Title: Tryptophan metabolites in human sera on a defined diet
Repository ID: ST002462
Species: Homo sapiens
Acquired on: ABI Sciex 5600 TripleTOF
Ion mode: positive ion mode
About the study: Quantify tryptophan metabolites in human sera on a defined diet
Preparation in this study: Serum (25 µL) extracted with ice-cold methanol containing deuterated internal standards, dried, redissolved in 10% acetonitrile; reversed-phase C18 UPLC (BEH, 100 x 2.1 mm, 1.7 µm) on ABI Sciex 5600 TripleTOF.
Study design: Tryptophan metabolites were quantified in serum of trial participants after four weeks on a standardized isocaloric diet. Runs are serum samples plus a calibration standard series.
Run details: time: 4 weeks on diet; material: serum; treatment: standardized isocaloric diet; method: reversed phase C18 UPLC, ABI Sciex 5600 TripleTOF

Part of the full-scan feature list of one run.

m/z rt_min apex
401.338 15.07 6.1e2
479.895 15.07 4.6e2
471.883 15.07 2.6e2
483.713 15.07 2.3e2
425.835 15.07 1.8e2
323.294 15.07 1.5e2
368.232 15.07 1.4e2
468.905 15.07 1.3e2
253.244 15.07 1.1e2
388.303 15.07 8.3e1
313.270 15.07 7.2e1
418.801 15.07 5.7e1
483.380 15.10 5.9e2
185.136 15.10 3.2e2
340.391 15.10 2.1e2
139.124 15.10 1.9e2
350.338 15.10 1.5e2
302.179 15.10 1.3e2
416.330 15.10 7.6e1
460.359 15.14 7.4e2
469.035 15.14 2.3e2
331.255 15.14 1.2e2
429.374 15.14 1.0e2
90.514 15.14 9.0e1
385.221 15.14 8.5e1
372.365 15.14 7.9e1
158.977 15.14 7.4e1
398.886 15.14 7.0e1
410.812 15.18 7.4e2
487.396 15.18 6.4e2
422.813 15.18 5.8e2
283.258 15.18 5.2e2
412.827 15.18 4.7e2
473.360 15.18 4.6e2
295.259 15.18 4.0e2
361.314 15.18 3.4e2
385.306 15.18 3.4e2
471.021 15.18 3.2e2
456.009 15.18 3.2e2
449.364 15.18 3.2e2
373.319 15.18 3.2e2
261.250 15.18 3.2e2
445.377 15.18 2.8e2
457.881 15.18 2.7e2
180.118 15.18 2.7e2
451.358 15.18 2.6e2
301.175 15.18 2.2e2
399.816 15.18 2.2e2
405.383 15.18 2.0e2
391.378 15.18 2.0e2
236.193 15.18 1.9e2
375.296 15.18 1.8e2
220.204 15.18 1.7e2
257.202 15.18 1.6e2
311.187 15.18 1.6e2
454.360 15.18 1.5e2
243.237 15.18 1.5e2
279.125 15.18 1.5e2
379.322 15.18 1.3e2
342.319 15.18 1.2e2
215.148 15.18 1.2e2
404.838 15.18 1.2e2
199.115 15.18 1.2e2
438.371 15.18 1.2e2
262.253 15.18 1.1e2
303.268 15.18 9.6e1
179.124 15.18 9.3e1
273.200 15.18 9.2e1
350.303 15.18 9.1e1
285.236 15.18 7.0e1
324.327 15.22 4.3e2
97.109 15.22 3.7e2
152.121 15.22 3.4e2
299.293 15.22 1.5e2
339.217 15.22 1.3e2
405.342 15.22 1.2e2
329.233 15.22 1.1e2
181.105 15.22 7.5e1
284.292 15.26 6.4e2
237.247 15.26 4.2e2
107.094 15.26 3.4e2
358.348 15.26 1.0e2
321.277 15.30 7.1e2
281.279 15.30 6.7e2
229.168 15.30 3.6e2
361.210 15.30 1.6e2
372.358 15.30 1.0e2
436.367 15.30 8.1e1
158.169 15.30 5.2e1
447.401 15.33 4.7e2
227.225 15.33 3.4e2
241.279 15.33 1.1e2
438.343 15.37 3.5e2
117.080 15.37 2.8e2
333.316 15.37 2.4e2
404.370 15.37 1.5e2
471.367 15.37 1.4e2
391.880 15.37 1.4e2
370.359 15.37 1.4e2
313.182 15.37 1.3e2
